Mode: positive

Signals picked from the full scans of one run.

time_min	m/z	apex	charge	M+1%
10.59	330.203	8.0e3	-	-
10.59	190.109	7.4e3	-	-
10.59	352.895	7.1e3	-	-
10.59	207.124	7.0e3	-	-
10.59	432.279	5.0e3	-	-
10.59	175.098	4.3e3	-	-
10.59	134.070	3.7e3	-	-
10.60	820.522	2.2e4	1	43
10.60	768.579	2.0e4	-	-
10.60	163.097	2.0e4	-	-
10.60	828.550	1.9e4	-	-
10.60	778.533	1.4e4	-	-
10.60	796.623	1.3e4	1	42
10.60	798.535	8.6e3	-	-
10.60	306.892	8.5e3	-	-
10.60	271.164	6.4e3	-	-
10.60	336.193	5.5e3	-	-
10.60	457.268	4.2e3	-	-
10.60	433.274	3.9e3	-	-
10.60	794.599	2.1e4	-	-
10.60	732.551	1.9e4	1	36
10.60	223.990	1.9e4	-	-
10.60	218.908	1.8e4	-	-
10.60	475.739	1.4e4	-	-
10.60	490.814	1.3e4	-	-
10.60	774.623	1.1e4	-	-
10.60	787.600	1.1e4	-	-
10.60	834.598	9.8e3	-	-
10.60	445.825	8.5e3	-	-
10.60	866.513	8.4e3	-	-
10.60	369.921	8.2e3	-	-
10.60	154.004	8.1e3	-	-
10.60	453.784	7.9e3	-	-
10.60	372.870	6.7e3	-	-
10.60	468.295	5.6e3	-	-
10.60	415.772	5.2e3	-	-
10.60	846.527	5.1e3	-	-
10.60	252.897	4.4e3	-	-
10.60	337.190	3.3e3	-	-
10.61	423.767	2.2e4	-	-
10.61	489.229	2.2e4	1	34
10.61	504.345	2.2e4	1	24
10.61	392.815	2.0e4	-	-
10.61	242.913	1.8e4	-	-
10.61	343.194	1.8e4	-	-
10.61	506.356	1.6e4	-	-
10.61	331.843	1.6e4	-	-
10.61	371.262	1.5e4	-	-
10.61	505.231	1.4e4	-	-
10.61	173.928	1.3e4	-	-
10.61	402.766	9.6e3	-	-
10.61	412.271	9.1e3	-	-
10.61	477.220	9.1e3	-	-
10.61	293.895	9.1e3	-	-
10.61	312.917	8.4e3	-	-
10.61	284.924	8.3e3	-	-
10.61	505.740	8.2e3	-	-
10.61	184.073	8.0e3	-	-
10.61	316.911	7.4e3	-	-
10.61	132.901	7.3e3	-	-
10.61	319.193	7.0e3	-	-
10.61	433.812	6.8e3	-	-
10.61	360.845	6.7e3	-	-
10.61	339.285	6.7e3	-	-
10.61	321.208	6.4e3	-	-
10.61	462.821	5.8e3	-	-
10.61	492.229	5.6e3	-	-
10.61	102.954	5.4e3	-	-
10.61	429.853	4.8e3	-	-
10.61	422.768	4.5e3	-	-
10.61	484.729	4.4e3	-	-
10.61	575.500	4.1e3	-	-
10.61	462.256	4.0e3	-	-
10.61	625.519	4.0e3	-	-
10.61	91.505	2.0e4	-	-
10.61	167.986	1.9e4	-	-
10.61	627.533	1.7e4	1	43
10.61	463.261	1.6e4	-	-
10.61	299.889	1.5e4	-	-
10.61	100.510	7.8e3	-	-
10.61	577.517	7.2e3	-	-
10.61	447.285	6.0e3	-	-
10.61	91.008	4.8e3	-	-
10.61	629.549	4.7e3	-	-
10.61	601.510	4.2e3	-	-
10.61	433.268	4.1e3	-	-
10.61	480.225	3.8e3	-	-
10.61	92.503	3.7e3	-	-
10.62	124.957	1.9e4	-	-
10.62	99.513	1.7e4	-	-
10.62	303.883	1.3e4	-	-
10.62	603.532	1.2e4	1	39
10.62	347.817	1.2e4	-	-
10.62	605.547	1.0e4	-	-
10.62	69.994	7.2e3	-	-
10.62	108.961	6.1e3	-	-
10.62	135.992	4.6e3	-	-
10.62	211.954	3.4e3	-	-
10.62	115.962	1.9e4	-	-
10.62	369.351	1.6e4	1	28
